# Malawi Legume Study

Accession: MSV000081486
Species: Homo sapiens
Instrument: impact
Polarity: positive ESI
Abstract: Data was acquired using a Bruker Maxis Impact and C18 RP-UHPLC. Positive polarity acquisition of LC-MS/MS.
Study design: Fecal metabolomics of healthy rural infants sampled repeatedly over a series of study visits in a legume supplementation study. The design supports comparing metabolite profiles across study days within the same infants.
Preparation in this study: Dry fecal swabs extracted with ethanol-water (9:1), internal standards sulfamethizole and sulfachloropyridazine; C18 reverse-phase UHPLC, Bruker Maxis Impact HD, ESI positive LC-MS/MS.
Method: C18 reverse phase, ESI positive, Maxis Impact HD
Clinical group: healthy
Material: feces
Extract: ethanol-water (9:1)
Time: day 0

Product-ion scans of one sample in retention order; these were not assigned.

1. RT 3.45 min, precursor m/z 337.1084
top (> 50 %): 337.1078 | mid (4–15 %): 129.1114; 158.1377; 160.0898; 195.9849; 225.0765; 241.0063; 257.8840; 268.9870; 289.6908; 299.0153; 315.8780; 325.9435; 331.2223

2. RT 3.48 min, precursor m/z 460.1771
top (> 50 %): 460.1803 | high (15–50 %): 177.0592 | mid (4–15 %): 130.1170; 219.0011; 240.0828; 293.0199; 328.1029; 337.0996; 346.6510; 448.1666; 455.1297 | low (≤ 4 %): 137.1351; 253.0279; 340.1656

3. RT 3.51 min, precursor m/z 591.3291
top (> 50 %): 343.1668 | high (15–50 %): 344.1700; 591.3226 | mid (4–15 %): 86.0848; 211.1227; 225.1408; 281.9992; 291.1663; 326.3623; 327.0159; 336.9515; 426.9631; 588.2916; 589.3020

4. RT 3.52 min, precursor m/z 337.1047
top (> 50 %): 337.1026 | mid (4–15 %): 182.9588; 187.0014; 187.0943; 189.0179; 213.0416; 230.0830; 239.1191; 264.9933; 272.0966; 302.8951; 310.9151; 329.7144; 331.2145

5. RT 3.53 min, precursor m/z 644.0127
top (> 50 %): 644.0140 | high (15–50 %): 641.0019 | mid (4–15 %): 181.0596; 246.0608; 249.2021; 302.9789; 371.9814; 378.0640; 474.7430; 497.2410; 499.2430; 548.0139; 588.5199; 602.1385

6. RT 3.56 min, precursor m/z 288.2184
top (> 50 %): 288.2202 | high (15–50 %): 85.0346 | mid (4–15 %): 86.0352; 103.0445; 127.1062; 140.0780; 145.1190; 172.0815; 180.9850; 204.1123; 229.1574; 230.1477; 231.1532; 247.0669

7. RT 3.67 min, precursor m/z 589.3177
top (> 50 %): 343.1669 | high (15–50 %): 344.1701; 587.2870 | mid (4–15 %): 164.0743; 211.1283; 464.2197; 465.2237

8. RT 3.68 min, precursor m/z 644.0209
top (> 50 %): 644.0123 | high (15–50 %): 641.0048; 641.2502 | mid (4–15 %): 171.1192; 177.0532; 343.2058; 354.0220; 408.4338; 463.1582; 500.1139; 536.6363; 570.3908; 622.0326; 641.3732

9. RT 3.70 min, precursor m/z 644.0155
top (> 50 %): 644.0109 | high (15–50 %): 641.0127 | mid (4–15 %): 202.0960; 204.9723; 335.1492; 370.2174; 378.9638; 389.7255; 466.1403; 583.0645; 641.2465; 641.2814; 641.3759; 641.6377

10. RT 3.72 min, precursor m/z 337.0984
top (> 50 %): 83.0558; 132.0823; 188.9836; 242.1217; 266.1590; 277.2214; 285.0193; 286.0893; 295.8900; 299.9189; 313.0899; 319.1688; 334.1540 | high (15–50 %): 144.0856

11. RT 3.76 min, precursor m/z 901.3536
top (> 50 %): 901.3646 | high (15–50 %): 177.0541; 595.2017; 609.2323 | mid (4–15 %): 240.1461; 458.3359; 546.2085; 621.8867; 642.7029; 709.2681; 759.4626; 858.8517; 871.8453; 898.7219

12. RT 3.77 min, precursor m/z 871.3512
top (> 50 %): 871.3482 | mid (4–15 %): 233.1134; 283.2365; 315.2242; 331.0990; 339.1385; 367.3362; 404.8376; 607.2086; 641.2220; 674.8939; 693.2839; 709.7151; 869.0408

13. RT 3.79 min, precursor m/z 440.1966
top (> 50 %): 177.0569 | high (15–50 %): 145.0322; 178.0601 | mid (4–15 %): 147.0529; 149.0660; 201.0643; 231.1624; 264.0776; 266.1595; 303.1446; 323.0915; 324.0995; 422.1517; 438.2250

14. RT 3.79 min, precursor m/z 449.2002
top (> 50 %): 177.0561 | high (15–50 %): 117.0400; 175.0421 | mid (4–15 %): 145.0254; 178.0556; 189.1455; 247.1445; 269.0433; 291.1400; 291.1730; 323.0953; 325.1130; 331.0661; 413.2077

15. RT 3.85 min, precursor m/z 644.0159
top (> 50 %): 644.0109 | mid (4–15 %): 210.8134; 245.1482; 253.0963; 308.1128; 369.7192; 399.1495; 433.3307; 447.7892; 475.1914; 499.2736; 507.2220; 585.8104; 641.6973

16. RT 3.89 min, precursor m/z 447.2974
top (> 50 %): 447.2954 | mid (4–15 %): 165.1039; 177.0512; 236.0100; 255.9967; 299.1429; 300.0435; 311.8216; 331.0750; 345.6701; 421.0543; 437.1500; 437.2167; 445.1256

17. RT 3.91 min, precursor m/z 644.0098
top (> 50 %): 644.0097 | mid (4–15 %): 203.0964; 258.1535; 343.2584; 398.1691; 434.6800; 463.4786; 505.8214; 506.6974; 536.0818; 545.7865; 609.2736; 642.0338; 642.2736

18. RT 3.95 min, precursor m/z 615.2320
top (> 50 %): 177.0585; 439.1859; 615.2325 | high (15–50 %): 145.0358 | mid (4–15 %): 210.1191; 212.9266; 256.0642; 425.1277; 440.2000; 469.1941; 475.7223; 531.5824; 596.2578; 611.6928

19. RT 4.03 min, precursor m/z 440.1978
top (> 50 %): 177.0574 | high (15–50 %): 178.0632; 351.0861 | mid (4–15 %): 117.0356; 145.0321; 149.0643; 265.0849; 291.0617; 292.2113; 307.1081; 325.1116; 359.9035; 421.1740; 440.1916

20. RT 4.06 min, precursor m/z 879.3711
top (> 50 %): 177.0578; 879.3763 | high (15–50 %): 265.1548; 307.0947; 325.1061; 351.0885; 352.0866 | mid (4–15 %): 167.0769; 178.0618; 247.0799; 291.1386; 292.1411; 589.2726; 800.8509

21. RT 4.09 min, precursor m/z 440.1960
top (> 50 %): 177.0570 | high (15–50 %): 145.0317 | mid (4–15 %): 117.0321; 129.0941; 149.0648; 178.0580; 204.0621; 233.0589; 265.1530; 291.1330; 325.1110; 351.0854; 362.9743; 440.1940

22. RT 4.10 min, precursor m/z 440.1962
top (> 50 %): 177.0583 | high (15–50 %): 145.0321; 178.0616; 325.1078 | mid (4–15 %): 98.0635; 149.0443; 149.0665; 282.0880; 291.1337; 292.1427; 307.0950; 308.0625; 323.0940; 351.0829

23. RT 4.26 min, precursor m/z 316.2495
top (> 50 %): 85.0346; 316.2535 | high (15–50 %): 93.0744; 149.0635 | mid (4–15 %): 105.0388; 129.0836; 149.0374; 166.0757; 199.0794; 227.1121; 235.1203; 258.1791; 290.0492; 297.1475

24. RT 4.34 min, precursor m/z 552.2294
top (> 50 %): 413.2383; 529.2141 | high (15–50 %): 395.2239; 431.2488; 493.1926; 511.2028; 530.2214 | mid (4–15 %): 88.0450; 269.1076; 396.2175; 414.2445; 449.2520; 494.1961; 531.2121

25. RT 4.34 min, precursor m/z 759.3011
top (> 50 %): 297.1255; 583.2540 | high (15–50 %): 177.0578; 237.1046; 299.1401; 584.2575; 713.9869 | mid (4–15 %): 252.1236; 279.1106; 339.1396; 452.8517; 571.2582; 653.2964; 733.0074

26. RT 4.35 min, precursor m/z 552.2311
top (> 50 %): 529.2110 | high (15–50 %): 395.2268; 413.2375; 414.2392; 431.2465; 493.1936; 511.2084; 530.2169 | mid (4–15 %): 136.9277; 349.1848; 357.2716; 396.2292; 432.2486; 512.2106

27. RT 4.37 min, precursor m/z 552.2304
top (> 50 %): 529.2133 | high (15–50 %): 395.2275; 413.2382; 414.2436; 431.2494; 493.1930; 511.2045; 530.2210 | mid (4–15 %): 107.0913; 396.2339; 432.2468; 494.2019; 512.2054; 531.2174

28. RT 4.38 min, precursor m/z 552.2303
top (> 50 %): 413.2360; 529.2164 | high (15–50 %): 395.2231; 414.2408; 431.2476; 493.1933; 511.2011; 530.2198 | mid (4–15 %): 251.0894; 396.2286; 432.2523; 512.2033; 531.2076; 552.2303

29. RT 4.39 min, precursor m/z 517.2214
top (> 50 %): 142.9423 | high (15–50 %): 160.9482; 517.2144 | mid (4–15 %): 128.9666; 147.0488; 210.1289; 229.1997; 283.1880; 321.1992; 357.1854; 450.1624; 463.4243; 499.1869; 504.1548

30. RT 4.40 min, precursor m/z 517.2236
top (> 50 %): 142.9415; 517.2199 | mid (4–15 %): 121.1077; 131.0931; 139.0778; 159.1412; 311.1076; 329.7975; 335.1811; 364.1818; 386.2124; 426.1280; 442.1454; 446.7226

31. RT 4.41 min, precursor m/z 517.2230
top (> 50 %): 142.9421 | high (15–50 %): 517.2194 | mid (4–15 %): 78.9903; 109.0609; 133.1037; 160.9530; 162.1183; 265.0707; 279.0954; 283.0728; 355.2655; 437.2665; 472.2350; 488.2218

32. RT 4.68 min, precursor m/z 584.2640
top (> 50 %): 297.1255; 584.2585 | high (15–50 %): 298.1258 | mid (4–15 %): 209.1125; 210.1184; 253.1017; 269.1320; 299.1407; 301.1626; 303.1545; 343.1591; 397.9919; 465.2273; 466.2398

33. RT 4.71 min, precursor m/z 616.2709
top (> 50 %): 511.2014 | high (15–50 %): 243.9438; 246.9207; 274.9342; 289.9442; 331.9559; 383.3415; 384.3365; 413.2404; 413.9824; 493.1997; 512.1976; 529.2127; 540.0120

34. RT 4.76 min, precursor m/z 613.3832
top (> 50 %): 383.3307 | high (15–50 %): 163.1540; 213.9717; 384.3362; 401.3374; 413.2385; 431.2484; 493.1816; 511.2101; 552.2321 | mid (4–15 %): 161.1354; 273.2281; 553.2515; 559.3411

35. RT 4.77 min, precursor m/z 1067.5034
top (> 50 %): 401.2907 | high (15–50 %): 239.2430; 563.3461 | mid (4–15 %): 127.0446; 240.2462; 370.2186; 543.2003; 564.3322; 638.9914; 754.9672; 913.0032; 989.6345; 1042.7798; 1064.1516

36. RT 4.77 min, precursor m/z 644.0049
top (> 50 %): 644.0118 | mid (4–15 %): 116.0735; 208.1861; 211.1106; 238.0259; 347.1588; 403.0574; 411.7176; 435.6671; 440.8001; 466.3722; 471.2678; 574.3091; 642.4099

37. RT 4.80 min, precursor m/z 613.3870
top (> 50 %): 383.3301 | high (15–50 %): 141.0217; 201.1662; 365.3211; 384.3317; 559.3621 | mid (4–15 %): 159.0339; 175.1510; 237.1251; 257.2335; 399.3208; 401.3548; 413.2409; 577.3749

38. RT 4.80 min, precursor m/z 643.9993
top (> 50 %): 644.0085 | mid (4–15 %): 211.0298; 231.0826; 257.1018; 331.1528; 340.9209; 345.6640; 379.0501; 383.0799; 442.2165; 521.2932; 553.2272; 560.0152; 641.3638

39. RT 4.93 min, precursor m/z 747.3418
top (> 50 %): 299.1400 | high (15–50 %): 461.1925 | mid (4–15 %): 240.1375; 241.1353; 242.1529; 271.1461; 300.1378; 443.1768; 457.1681; 458.1527; 461.1455; 462.1925; 585.2662; 586.2591

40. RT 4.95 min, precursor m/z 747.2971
top (> 50 %): 299.1404 | high (15–50 %): 300.1445; 461.1882; 462.1976 | mid (4–15 %): 227.1171; 241.1465; 255.1134; 284.1571; 297.1223; 355.0985; 457.1725; 529.9518; 600.1952; 716.7385

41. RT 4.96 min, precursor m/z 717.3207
top (> 50 %): 299.1394 | high (15–50 %): 300.1438; 431.1810; 585.2694 | mid (4–15 %): 107.0546; 184.0896; 225.1023; 232.0827; 240.1253; 253.1308; 301.1490; 382.2099; 586.2766; 587.2813

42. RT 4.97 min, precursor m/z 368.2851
top (> 50 %): 368.2804 | high (15–50 %): 85.0334 | mid (4–15 %): 86.0384; 133.1033; 189.1693; 193.1877; 309.1953; 318.9977; 321.1466; 341.9911; 343.2650; 349.2480; 355.9618; 366.2620

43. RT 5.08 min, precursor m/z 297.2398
top (> 50 %): 280.2648 | high (15–50 %): 147.1192; 185.0488; 279.2344 | mid (4–15 %): 88.0445; 117.0069; 144.1047; 165.0260; 199.0680; 211.1223; 225.1122; 240.2610; 248.0867; 294.9188

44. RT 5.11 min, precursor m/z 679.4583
top (> 50 %): 679.4656 | high (15–50 %): 184.0752 | mid (4–15 %): 185.1614; 383.0524; 460.3246; 481.1797; 486.2161; 531.3371; 537.2539; 545.5409; 558.0150; 621.4937; 676.5003; 677.5435

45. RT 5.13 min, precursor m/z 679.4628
top (> 50 %): 679.4614 | mid (4–15 %): 184.0761; 262.1760; 389.2576; 465.2914; 493.0615; 677.5645 | low (≤ 4 %): 175.0778; 411.0050; 472.0905; 484.3439; 519.3174; 564.9348; 633.9526

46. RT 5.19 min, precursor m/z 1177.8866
top (> 50 %): 357.2802 | high (15–50 %): 358.2834; 785.5932; 786.5969 | mid (4–15 %): 375.2903; 787.5977

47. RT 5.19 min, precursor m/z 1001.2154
top (> 50 %): 357.2792 | high (15–50 %): 358.2832; 415.2838; 416.2866; 431.2487; 449.2582; 611.4302; 804.5683; 805.0671; 805.5303 | mid (4–15 %): 450.2625; 611.9328; 795.5619; 796.0621

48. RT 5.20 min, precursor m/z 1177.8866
top (> 50 %): 357.2802 | high (15–50 %): 358.2830; 785.5939; 786.5960 | mid (4–15 %): 375.2906

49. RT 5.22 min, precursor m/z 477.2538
top (> 50 %): 449.2560 | high (15–50 %): 431.2440; 450.2640; 451.2588; 467.2722 | mid (4–15 %): 299.1417; 395.2327; 396.2295; 413.2325; 414.2381; 432.2514; 433.2832; 468.2735; 477.2554

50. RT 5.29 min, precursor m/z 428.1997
top (> 50 %): 428.1988 | high (15–50 %): 426.2769 | mid (4–15 %): 85.0356; 85.1063; 156.0435; 227.0291; 231.0212; 257.2569; 263.0660; 279.0436; 338.1689; 347.6862; 389.0163; 403.1599

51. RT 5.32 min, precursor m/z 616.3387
top (> 50 %): 243.9390; 245.9355; 286.0712; 287.9462; 309.9545; 331.9522; 475.9922; 477.9923; 540.0153 | high (15–50 %): 250.9147; 274.9365; 289.9417; 291.9402; 393.9682

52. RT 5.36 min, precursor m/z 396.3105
top (> 50 %): 394.2979; 396.3154 | high (15–50 %): 85.0339 | mid (4–15 %): 86.0366; 144.1038; 194.0522; 197.0236; 223.1447; 227.1790; 265.2065; 314.0717; 337.1982; 340.2316; 365.1049

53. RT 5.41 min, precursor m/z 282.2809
top (> 50 %): 282.2823 | high (15–50 %): 264.2677 | mid (4–15 %): 95.0898; 149.1396; 167.1505; 176.1369; 211.2103; 212.2069; 219.0272; 252.2777; 253.2767; 260.1320; 261.1399; 263.2526

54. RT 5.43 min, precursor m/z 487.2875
top (> 50 %): 487.2863 | high (15–50 %): 442.1946 | mid (4–15 %): 104.1067; 144.0853; 248.9316; 285.2481; 354.1555; 395.1018; 405.1911; 409.0042; 431.2194; 437.1693; 443.1150; 484.7757

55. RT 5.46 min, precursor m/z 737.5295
top (> 50 %): 224.8644; 233.0646; 257.0005; 299.1410; 306.1492; 322.1472; 359.6764; 371.1004; 385.0511; 428.2021; 443.9626; 545.0704; 666.8900; 728.6675

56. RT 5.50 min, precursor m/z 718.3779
top (> 50 %): 146.0834; 388.1016; 718.3704 | high (15–50 %): 127.0407; 184.0751; 226.0491; 281.0459; 317.0630; 370.0891; 712.0164; 716.3971 | mid (4–15 %): 134.0639; 268.0568; 372.0998

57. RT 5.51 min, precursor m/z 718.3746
top (> 50 %): 388.1019; 718.3756 | high (15–50 %): 183.0069; 184.0767; 370.0944; 389.1055 | mid (4–15 %): 103.0452; 127.0429; 146.0881; 226.0505; 317.0632; 334.0815; 353.0783; 371.0922

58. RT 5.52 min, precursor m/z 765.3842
top (> 50 %): 765.3917 | high (15–50 %): 299.1426 | mid (4–15 %): 184.0788; 271.1464; 282.2757; 300.1328; 365.1120; 475.1761; 476.1768; 585.3248; 668.3016; 724.0325; 762.3757; 762.4436

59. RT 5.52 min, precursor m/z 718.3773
top (> 50 %): 718.3780 | high (15–50 %): 146.0849; 184.0788; 388.1038 | mid (4–15 %): 134.0639; 152.0752; 155.0138; 226.0449; 243.0363; 286.0712; 317.0543; 334.0694; 370.0952; 700.3558

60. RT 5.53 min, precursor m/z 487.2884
top (> 50 %): 487.2881 | mid (4–15 %): 85.0329; 93.0793; 128.1558; 156.0454; 162.1191; 192.1066; 302.3369; 419.1778; 437.1899; 484.2183; 485.1703; 485.3441 | low (≤ 4 %): 359.6716

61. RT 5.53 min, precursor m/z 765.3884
top (> 50 %): 765.3897 | high (15–50 %): 299.1414 | mid (4–15 %): 136.0076; 280.1487; 300.1431; 300.2954; 365.1047; 391.1835; 475.1807; 476.1752; 478.6763; 488.1495; 544.4587; 763.3823

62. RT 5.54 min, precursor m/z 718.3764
top (> 50 %): 718.3753 | high (15–50 %): 388.0992 | mid (4–15 %): 103.0423; 146.0833; 183.0120; 184.0782; 286.0689; 389.1038; 700.3628 | low (≤ 4 %): 225.0199; 317.0623; 352.0768; 400.2162; 701.3876

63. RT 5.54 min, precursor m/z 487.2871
top (> 50 %): 487.2919 | mid (4–15 %): 85.0336; 260.1111; 365.1434; 402.1653; 408.1282; 422.4825; 423.1029; 443.9827; 460.2083; 466.7346; 475.3007; 484.3445; 485.3750

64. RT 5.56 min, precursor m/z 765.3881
top (> 50 %): 765.3814 | high (15–50 %): 299.1402; 300.1433 | mid (4–15 %): 204.0975; 227.9615; 241.1355; 303.3090; 402.3002; 464.4813; 475.1616; 476.1762; 622.0225; 683.7560; 762.8773

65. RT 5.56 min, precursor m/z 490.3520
top (> 50 %): 490.3535 | high (15–50 %): 85.0336; 487.2893 | mid (4–15 %): 81.0781; 144.1050; 145.0547; 231.1832; 383.1637; 419.1756; 437.1881; 452.0340; 463.0468; 488.2516; 488.8234

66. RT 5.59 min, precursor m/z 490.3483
top (> 50 %): 184.0815; 490.3531 | high (15–50 %): 85.0347; 104.1138; 419.1762 | mid (4–15 %): 144.1083; 211.0378; 236.2372; 254.2057; 280.9012; 347.2154; 354.2170; 359.0447; 437.0294

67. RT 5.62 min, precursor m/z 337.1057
top (> 50 %): 337.1026 | mid (4–15 %): 81.0386; 85.1070; 105.0740; 146.9751; 164.1383; 228.9884; 252.1267; 261.0876; 273.7064; 280.6892; 303.1146; 331.2142; 335.1886

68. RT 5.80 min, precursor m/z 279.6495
top (> 50 %): 104.1115; 184.0742 | high (15–50 %): 81.0771; 95.0892; 149.0173; 151.1516; 161.1375; 179.1388; 268.1393; 278.1446 | mid (4–15 %): 86.1044; 107.0886; 153.0938; 180.9579

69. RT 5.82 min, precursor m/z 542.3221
top (> 50 %): 104.1112; 483.2470; 542.3170 | high (15–50 %): 146.9846; 184.0783; 337.2782; 484.2528; 539.3190 | mid (4–15 %): 173.0308; 240.1041; 483.1963; 515.2150; 539.2715; 539.8215

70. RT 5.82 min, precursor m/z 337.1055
top (> 50 %): 337.1045 | mid (4–15 %): 95.0908; 100.0726; 116.0769; 148.0901; 181.0965; 187.1102; 248.1327; 261.0804; 267.1687; 295.1921; 319.2070; 320.2906; 335.2014

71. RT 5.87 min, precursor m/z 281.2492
top (> 50 %): 281.2487 | high (15–50 %): 83.0911; 97.1064; 109.1041; 111.1214; 123.1259; 184.0743; 240.1062; 245.2350; 263.2364 | mid (4–15 %): 81.0753; 85.0686; 107.0892; 125.1372

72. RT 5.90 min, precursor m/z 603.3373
top (> 50 %): 603.3318 | high (15–50 %): 104.1146; 441.2831 | mid (4–15 %): 184.0730; 212.0943; 286.1354; 373.1920; 437.2363; 438.8254; 474.5110; 518.3295; 540.0345; 585.2829; 601.3487

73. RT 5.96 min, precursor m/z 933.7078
top (> 50 %): 337.2066; 355.2166; 635.4568 | high (15–50 %): 356.2202; 636.4598 | mid (4–15 %): 243.0917; 261.1019; 319.1935; 338.2107; 343.2216; 373.2274; 637.4609

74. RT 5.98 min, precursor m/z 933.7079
top (> 50 %): 355.2180; 635.4570 | high (15–50 %): 337.2066; 356.2198; 636.4588 | mid (4–15 %): 243.0938; 261.1023; 319.1967; 338.2091; 343.2237; 373.2250; 637.4622

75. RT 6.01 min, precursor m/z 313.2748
top (> 50 %): 313.2768 | mid (4–15 %): 83.0917; 137.1010; 149.0617; 165.1605; 210.2420; 239.0034; 269.1913; 279.2341; 284.1548; 286.0860; 296.2680 | low (≤ 4 %): 107.0897; 109.1048

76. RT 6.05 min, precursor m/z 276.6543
top (> 50 %): 104.1116 | high (15–50 %): 86.1028; 134.1086; 135.1194; 149.0235; 157.0208; 172.9520; 180.9545; 184.0777; 185.0854; 188.1127; 228.9815; 258.0472; 267.8505

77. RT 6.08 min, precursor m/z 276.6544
top (> 50 %): 104.1135; 184.0766 | high (15–50 %): 80.9503; 112.9966; 126.0116; 149.0146; 149.0245; 176.9645; 188.9315; 198.9714; 208.9766; 228.9819; 231.9665; 256.0040

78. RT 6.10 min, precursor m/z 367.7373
top (> 50 %): 184.0767; 277.1576 | high (15–50 %): 125.0032; 139.0399; 167.0474; 198.9719; 210.9682; 239.1347; 268.1514; 275.1512; 286.1604; 293.1627; 297.1779; 331.2148

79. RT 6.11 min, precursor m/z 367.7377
top (> 50 %): 275.1534; 277.1557 | high (15–50 %): 104.1100; 184.0780; 239.1347; 257.1439; 276.1577; 276.8282; 286.1605; 293.1617; 297.1662; 303.1499 | mid (4–15 %): 298.1635; 331.2171

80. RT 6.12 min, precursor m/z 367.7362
top (> 50 %): 275.1553; 277.1548; 286.1606 | high (15–50 %): 184.0768; 228.9825; 240.0983; 268.1496; 276.1648; 293.1663; 297.1654; 298.1681; 303.1509; 316.1810; 331.2166

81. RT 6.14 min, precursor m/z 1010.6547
top (> 50 %): 515.3186; 518.3224 | high (15–50 %): 459.2486; 516.3242; 519.3251 | mid (4–15 %): 104.1115; 313.2740; 460.2533; 514.3120; 515.8150; 517.3219; 520.3272

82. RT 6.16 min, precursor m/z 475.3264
top (> 50 %): 313.2743; 475.3193 | high (15–50 %): 85.0330; 91.0449; 239.2398; 314.2787; 339.2975; 355.2866; 472.3564; 473.3380 | mid (4–15 %): 165.1688; 201.0678; 341.2651; 341.2863

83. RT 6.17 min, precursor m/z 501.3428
top (> 50 %): 184.0742; 498.3452 | high (15–50 %): 185.0773; 186.0766; 499.3471 | mid (4–15 %): 86.1011; 104.1141; 105.1167; 125.0038; 221.0430; 315.2817; 340.2941; 480.3268; 497.3418

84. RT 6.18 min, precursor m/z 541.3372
top (> 50 %): 541.3387 | mid (4–15 %): 99.0411; 128.0969; 160.0806; 192.8941; 242.2963; 261.0120; 266.2883; 268.2719; 339.2904; 349.6535; 353.1637; 496.3274; 523.2816

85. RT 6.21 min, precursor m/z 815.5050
top (> 50 %): 815.5150 | high (15–50 %): 184.0779; 518.3227; 552.5391 | mid (4–15 %): 136.1325; 138.0608; 144.0711; 204.0888; 264.2627; 498.3393; 515.3136; 519.3196; 635.6039; 729.4107

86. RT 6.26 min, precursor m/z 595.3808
top (> 50 %): 595.3836 | mid (4–15 %): 339.2885; 592.4648 | low (≤ 4 %): 98.9940; 104.1109; 211.1624; 273.1600; 283.0216; 331.1758; 415.2200; 469.2435; 509.2811; 578.5233; 593.4545

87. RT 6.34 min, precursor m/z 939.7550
top (> 50 %): 639.4876 | high (15–50 %): 339.2217; 357.2332; 375.2433; 640.4910 | mid (4–15 %): 321.2113; 340.2254; 345.2395; 358.2346; 376.2441; 641.4930

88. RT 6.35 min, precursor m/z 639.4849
top (> 50 %): 339.2220; 357.2344; 639.4886 | high (15–50 %): 321.2121; 340.2240; 358.2368; 375.2403 | mid (4–15 %): 134.0508; 165.0933; 184.0735; 322.2128; 339.1867; 380.2461; 488.2363

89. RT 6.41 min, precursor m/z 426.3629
top (> 50 %): 426.3579 | high (15–50 %): 85.0339 | mid (4–15 %): 144.1056; 406.2962 | low (≤ 4 %): 97.1071; 149.1363; 168.9823; 297.2103; 311.2171; 339.3017; 357.2305; 361.2125; 367.2869; 424.3426

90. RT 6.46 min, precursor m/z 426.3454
top (> 50 %): 85.0333 | high (15–50 %): 165.0953; 382.7585; 424.3338 | mid (4–15 %): 81.0772; 125.0982; 140.0084; 185.1564; 255.2707; 312.1443; 325.3255; 367.2755; 408.3136; 409.2982

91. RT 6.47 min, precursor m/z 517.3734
top (> 50 %): 517.3706 | high (15–50 %): 184.0756 | mid (4–15 %): 95.0480; 162.1412; 225.9245; 264.2706; 287.2351; 344.3381; 346.2773; 359.2245; 417.0290; 459.2333; 480.3431; 507.0587
